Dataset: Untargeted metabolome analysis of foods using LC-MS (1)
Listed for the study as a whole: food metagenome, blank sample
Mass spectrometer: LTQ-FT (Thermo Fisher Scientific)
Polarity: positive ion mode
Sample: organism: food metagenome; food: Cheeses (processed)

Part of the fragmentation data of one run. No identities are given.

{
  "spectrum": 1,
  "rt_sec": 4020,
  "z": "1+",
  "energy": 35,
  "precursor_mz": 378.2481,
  "ions": [[131.047, 5], [135.874, 4], [140.919, 5], [144.881, 19], [155.002, 5], [161.027, 8], [169.007, 3], [171.073, 7], [174.143, 9], [176.977, 19], [187.241, 5], [192.953, 3], [195.944, 6], [197.102, 5], [207.016, 7], [209.254, 9], [237.040, 6], [245.134, 5], [246.011, 11], [247.312, 16], [263.038, 7], [268.091, 3], [271.105, 6], [277.180, 4], [278.310, 5], [289.216, 7], [294.861, 7], [301.258, 8], [313.892, 6], [315.088, 10], [321.170, 40], [342.977, 43], [355.735, 16], [360.344, 36], [361.177, 100], [370.191, 39]]
}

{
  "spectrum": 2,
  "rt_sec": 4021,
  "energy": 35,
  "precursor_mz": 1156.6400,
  "ions": [[552.435, 11], [614.632, 70], [679.583, 39], [766.620, 12], [840.827, 13], [876.143, 15], [996.413, 40], [1007.578, 73], [1022.927, 51], [1138.339, 100]]
}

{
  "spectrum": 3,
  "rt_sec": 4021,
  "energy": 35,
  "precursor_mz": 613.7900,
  "ions": [[241.851, 11], [306.975, 7], [316.159, 6], [321.832, 17], [327.107, 13], [348.178, 10], [358.105, 8], [363.302, 7], [383.389, 6], [385.458, 24], [416.234, 2], [421.135, 4], [447.077, 14], [447.997, 10], [453.360, 12], [469.521, 7], [473.346, 4], [483.516, 4], [491.980, 13], [497.353, 14], [502.124, 5], [509.891, 32], [550.138, 6], [555.338, 4], [563.621, 36], [567.402, 15], [568.530, 7], [581.270, 17], [585.554, 32], [588.397, 3], [595.431, 100], [596.299, 6]]
}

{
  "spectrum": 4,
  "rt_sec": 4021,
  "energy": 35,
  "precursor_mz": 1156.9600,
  "ions": [[682.232, 89], [685.395, 22], [979.269, 100], [1007.962, 65], [1049.985, 20], [1134.575, 54]]
}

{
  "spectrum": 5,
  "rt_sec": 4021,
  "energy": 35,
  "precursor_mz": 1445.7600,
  "ions": [[588.353, 10], [864.684, 17], [877.631, 10], [899.658, 18], [1038.269, 6], [1172.904, 83], [1203.891, 10], [1317.014, 43], [1343.847, 6], [1361.263, 13], [1361.892, 39], [1401.372, 100], [1417.910, 70]]
}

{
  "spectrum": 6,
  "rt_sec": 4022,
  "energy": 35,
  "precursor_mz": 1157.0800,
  "ions": [[455.431, 13], [456.206, 11], [475.446, 12], [524.338, 8], [526.517, 17], [583.281, 30], [595.427, 7], [602.498, 7], [677.196, 8], [682.530, 100], [719.094, 19], [743.683, 33], [812.504, 13], [861.773, 9], [871.677, 21], [900.063, 8], [953.692, 74], [976.725, 26], [1007.882, 33], [1009.850, 9], [1023.555, 6], [1026.879, 18], [1045.630, 15], [1094.322, 19], [1121.662, 46], [1125.220, 64], [1125.963, 19], [1138.751, 15]]
}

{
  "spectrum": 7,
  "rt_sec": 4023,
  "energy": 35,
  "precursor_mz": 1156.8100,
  "ions": [[375.186, 8], [450.011, 5], [540.431, 4], [563.598, 6], [585.600, 13], [667.044, 13], [682.429, 39], [893.564, 4], [898.712, 9], [929.147, 15], [950.387, 18], [953.706, 35], [960.689, 23], [1000.760, 21], [1006.945, 11], [1007.726, 20], [1033.533, 69], [1069.746, 24], [1079.000, 23], [1137.948, 5], [1141.953, 100], [1146.790, 14]]
}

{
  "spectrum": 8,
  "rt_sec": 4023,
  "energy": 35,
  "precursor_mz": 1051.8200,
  "ions": [[555.484, 8], [908.734, 18], [945.912, 5], [1025.340, 100], [1029.234, 38], [1036.199, 71]]
}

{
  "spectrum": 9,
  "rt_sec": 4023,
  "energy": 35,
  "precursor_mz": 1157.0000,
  "ions": [[554.273, 16], [682.430, 47], [720.444, 43], [731.153, 34], [778.546, 14], [794.636, 16], [847.095, 20], [872.567, 10], [900.191, 28], [909.778, 29], [1007.338, 88], [1022.214, 34], [1066.019, 13], [1068.603, 31], [1069.889, 96], [1072.254, 20], [1099.227, 51], [1112.918, 78], [1115.442, 100], [1138.093, 50], [1139.112, 54]]
}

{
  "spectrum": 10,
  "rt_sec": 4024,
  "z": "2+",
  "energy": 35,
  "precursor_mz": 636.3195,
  "ions": [[313.270, 23], [314.287, 9], [319.253, 20], [320.244, 7], [366.954, 7], [390.252, 58], [391.135, 19], [474.382, 7], [480.354, 13], [527.286, 17], [536.971, 9], [538.224, 13], [553.681, 17], [554.490, 55], [555.418, 8], [571.154, 15], [618.794, 22], [718.405, 12], [768.482, 13], [789.242, 14], [806.539, 8], [807.551, 14], [816.227, 7], [882.456, 70], [883.556, 100], [884.458, 27], [953.801, 34], [954.736, 56], [955.682, 8], [959.138, 39], [960.263, 90], [961.130, 16], [1007.437, 9], [1106.451, 31], [1107.322, 87], [1108.403, 18]]
}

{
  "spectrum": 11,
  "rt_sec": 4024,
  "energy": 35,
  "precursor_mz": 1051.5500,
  "ions": [[344.219, 14], [398.803, 12], [574.905, 16], [742.787, 100], [847.476, 83], [894.541, 27], [937.627, 29], [938.500, 62], [960.240, 79], [963.171, 10], [964.385, 33], [968.569, 32], [992.618, 10], [1007.312, 33], [1032.151, 24], [1036.006, 43]]
}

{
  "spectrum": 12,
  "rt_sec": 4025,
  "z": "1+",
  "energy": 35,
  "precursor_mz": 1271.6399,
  "ions": [[486.524, 51], [541.505, 74], [1022.470, 100], [1073.914, 80], [1234.783, 14]]
}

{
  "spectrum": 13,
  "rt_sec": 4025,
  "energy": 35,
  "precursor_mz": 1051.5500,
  "ions": [[276.845, 15], [410.916, 100], [421.175, 10], [472.866, 33], [541.396, 34], [570.409, 22], [610.596, 17], [724.380, 41], [770.955, 27], [864.787, 12], [893.378, 14], [915.364, 37], [937.546, 64], [967.995, 91], [972.969, 19], [981.780, 68], [1027.842, 25]]
}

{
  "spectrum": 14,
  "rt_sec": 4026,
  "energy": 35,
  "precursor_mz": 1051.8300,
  "ions": [[326.352, 16], [469.456, 6], [471.167, 4], [662.512, 6], [707.267, 5], [758.141, 17], [779.489, 8], [839.907, 9], [911.873, 12], [913.094, 12], [920.133, 23], [921.224, 10], [925.521, 6], [930.067, 14], [1011.490, 35], [1014.997, 9], [1028.544, 100], [1035.519, 9], [1041.955, 7], [1050.317, 5]]
}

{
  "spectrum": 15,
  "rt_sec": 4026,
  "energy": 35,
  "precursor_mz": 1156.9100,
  "ions": [[606.812, 26], [713.148, 51], [715.553, 41], [934.479, 35], [1134.135, 100]]
}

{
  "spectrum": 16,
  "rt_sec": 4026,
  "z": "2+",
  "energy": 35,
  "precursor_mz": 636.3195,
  "ions": [[313.325, 17], [314.268, 9], [318.983, 21], [320.103, 9], [390.126, 41], [391.232, 19], [412.396, 5], [527.927, 5], [538.249, 7], [539.492, 7], [554.211, 74], [555.000, 11], [561.327, 4], [613.093, 4], [687.520, 7], [717.405, 7], [718.610, 22], [742.343, 8], [788.969, 4], [789.592, 5], [807.623, 5], [816.879, 7], [864.234, 4], [865.080, 9], [882.477, 63], [883.429, 61], [884.455, 4], [953.512, 7], [954.464, 45], [959.305, 33], [960.186, 48], [961.146, 14], [1053.734, 6], [1106.305, 24], [1107.341, 100], [1108.351, 31]]
}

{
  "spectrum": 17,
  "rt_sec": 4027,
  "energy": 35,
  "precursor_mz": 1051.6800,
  "ions": [[577.459, 15], [623.997, 20], [726.089, 34], [742.562, 10], [758.970, 35], [788.586, 5], [852.526, 20], [862.064, 32], [865.082, 19], [905.498, 19], [928.553, 38], [937.644, 100], [980.415, 49], [1006.412, 13], [1014.635, 89], [1021.563, 48], [1022.289, 6]]
}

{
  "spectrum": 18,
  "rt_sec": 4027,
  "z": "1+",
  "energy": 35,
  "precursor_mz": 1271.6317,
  "ions": [[483.126, 83], [696.696, 11], [835.157, 40], [1183.124, 69], [1258.372, 100]]
}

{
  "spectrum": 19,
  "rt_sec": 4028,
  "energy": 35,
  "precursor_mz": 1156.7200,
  "ions": [[497.698, 49], [583.467, 63], [682.381, 53], [697.522, 28], [854.710, 29], [898.599, 30], [1007.818, 36], [1009.594, 60], [1033.134, 32], [1098.078, 100], [1101.116, 47], [1128.698, 12], [1138.084, 78], [1138.712, 100], [1139.608, 18]]
}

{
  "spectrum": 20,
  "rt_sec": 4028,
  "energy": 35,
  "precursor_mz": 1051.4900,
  "ions": [[326.291, 10], [616.607, 28], [884.917, 29], [929.269, 89], [965.172, 100], [997.826, 42]]
}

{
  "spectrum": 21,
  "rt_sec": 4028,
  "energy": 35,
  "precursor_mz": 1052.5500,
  "ions": [[326.202, 2], [420.357, 2], [426.515, 1], [491.338, 24], [542.161, 7], [562.311, 3], [570.394, 8], [641.510, 4], [717.419, 2], [735.478, 100], [770.087, 1], [788.643, 14], [798.333, 2], [806.560, 16], [816.378, 2], [835.065, 2], [859.583, 2], [869.743, 2], [871.800, 1], [880.466, 6], [887.481, 58], [888.718, 3], [904.661, 2], [928.731, 1], [1006.602, 3], [1018.648, 1], [1034.255, 3], [1035.374, 2]]
}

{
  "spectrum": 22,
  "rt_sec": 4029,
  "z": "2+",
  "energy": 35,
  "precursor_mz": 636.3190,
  "ions": [[192.101, 5], [307.271, 4], [312.932, 10], [319.002, 11], [327.391, 4], [390.170, 47], [477.656, 5], [480.098, 6], [487.541, 4], [508.082, 4], [517.296, 5], [526.917, 8], [553.796, 69], [558.257, 5], [574.563, 4], [600.129, 10], [606.428, 10], [614.934, 5], [617.781, 3], [618.493, 8], [619.250, 5], [624.324, 6], [628.088, 7], [683.322, 15], [698.126, 21], [717.561, 27], [735.669, 3], [737.487, 8], [788.303, 6], [853.612, 4], [860.213, 4], [882.481, 97], [953.415, 40], [959.388, 94], [1106.270, 100], [1106.970, 7]]
}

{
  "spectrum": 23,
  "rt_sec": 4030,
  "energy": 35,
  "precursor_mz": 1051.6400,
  "ions": [[302.327, 23], [386.458, 34], [601.004, 21], [743.248, 37], [798.590, 31], [831.456, 20], [887.612, 9], [891.364, 21], [898.795, 39], [907.580, 27], [921.284, 21], [928.143, 90], [983.631, 10], [1010.804, 100], [1018.348, 47], [1020.057, 7], [1033.576, 27]]
}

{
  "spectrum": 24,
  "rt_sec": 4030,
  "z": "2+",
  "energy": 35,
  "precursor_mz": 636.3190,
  "ions": [[281.262, 4], [313.177, 9], [319.789, 9], [390.016, 51], [391.158, 24], [454.337, 4], [480.713, 8], [486.764, 5], [514.523, 4], [527.347, 8], [554.259, 100], [555.513, 3], [570.190, 12], [618.149, 4], [619.207, 5], [657.997, 9], [717.651, 8], [719.332, 7], [785.660, 6], [789.295, 7], [865.493, 4], [882.435, 23], [883.379, 53], [884.494, 13], [887.383, 5], [953.561, 10], [954.585, 23], [955.560, 5], [959.577, 36], [960.433, 53], [961.318, 19], [964.766, 7], [1054.359, 4], [1106.705, 12], [1107.501, 54], [1108.543, 7]]
}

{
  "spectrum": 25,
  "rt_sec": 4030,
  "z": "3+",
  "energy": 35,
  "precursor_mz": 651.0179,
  "ions": [[219.242, 4], [247.118, 8], [300.281, 1], [318.192, 5], [444.333, 2], [483.634, 1], [509.578, 2], [568.864, 25], [569.605, 2], [570.882, 2], [605.331, 2], [621.058, 1], [632.632, 3], [798.326, 1], [817.197, 77], [818.200, 12], [843.880, 4], [852.863, 100], [853.675, 18], [902.075, 3], [1027.684, 1], [1038.437, 1], [1826.111, 10], [1834.240, 2], [1910.978, 2], [1917.414, 1], [1923.195, 1], [1927.280, 2], [1947.185, 1], [1949.912, 1]]
}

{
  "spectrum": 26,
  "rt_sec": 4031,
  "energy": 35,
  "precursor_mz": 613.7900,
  "ions": [[223.204, 11], [266.839, 37], [311.216, 14], [326.105, 29], [353.302, 44], [358.262, 68], [420.899, 23], [425.319, 69], [455.361, 11], [458.352, 29], [472.511, 37], [483.568, 64], [490.935, 36], [491.928, 49], [499.479, 39], [515.469, 66], [531.742, 33], [534.674, 29], [539.320, 19], [541.526, 34], [555.382, 25], [577.887, 54], [579.166, 36], [595.219, 93], [596.357, 100]]
}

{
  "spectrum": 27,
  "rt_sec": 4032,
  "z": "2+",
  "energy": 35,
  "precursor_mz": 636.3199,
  "ions": [[197.022, 3], [211.802, 3], [252.031, 6], [313.290, 24], [319.221, 13], [390.157, 61], [415.164, 4], [478.828, 4], [480.292, 7], [487.121, 8], [491.127, 5], [504.022, 4], [526.905, 3], [539.660, 8], [553.686, 46], [570.397, 5], [572.981, 4], [600.041, 3], [618.643, 11], [645.548, 9], [653.399, 6], [699.716, 5], [717.537, 18], [735.584, 4], [746.433, 3], [788.537, 6], [838.086, 4], [860.544, 3], [882.482, 93], [883.516, 3], [887.456, 9], [935.721, 12], [953.484, 81], [959.366, 100], [1052.419, 3], [1106.322, 95]]
}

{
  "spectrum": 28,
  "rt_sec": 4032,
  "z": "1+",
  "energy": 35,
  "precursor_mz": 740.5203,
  "ions": [[263.116, 1], [378.427, 1], [599.575, 16], [600.475, 100], [658.579, 6], [686.864, 3], [689.900, 2], [723.416, 4], [724.549, 3]]
}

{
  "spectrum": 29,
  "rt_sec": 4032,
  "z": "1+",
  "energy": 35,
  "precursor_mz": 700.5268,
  "ions": [[266.220, 13], [337.310, 23], [364.294, 100], [451.546, 2], [551.301, 1], [559.780, 2], [567.087, 1], [568.399, 1], [587.537, 4], [603.356, 1], [615.873, 2], [649.687, 4], [650.814, 1], [682.483, 12], [683.547, 5]]
}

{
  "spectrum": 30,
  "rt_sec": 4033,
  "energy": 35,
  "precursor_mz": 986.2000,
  "ions": [[398.943, 5], [526.403, 13], [545.228, 9], [745.799, 4], [811.732, 7], [858.611, 26], [940.547, 10], [956.674, 100], [957.607, 8], [969.412, 29]]
}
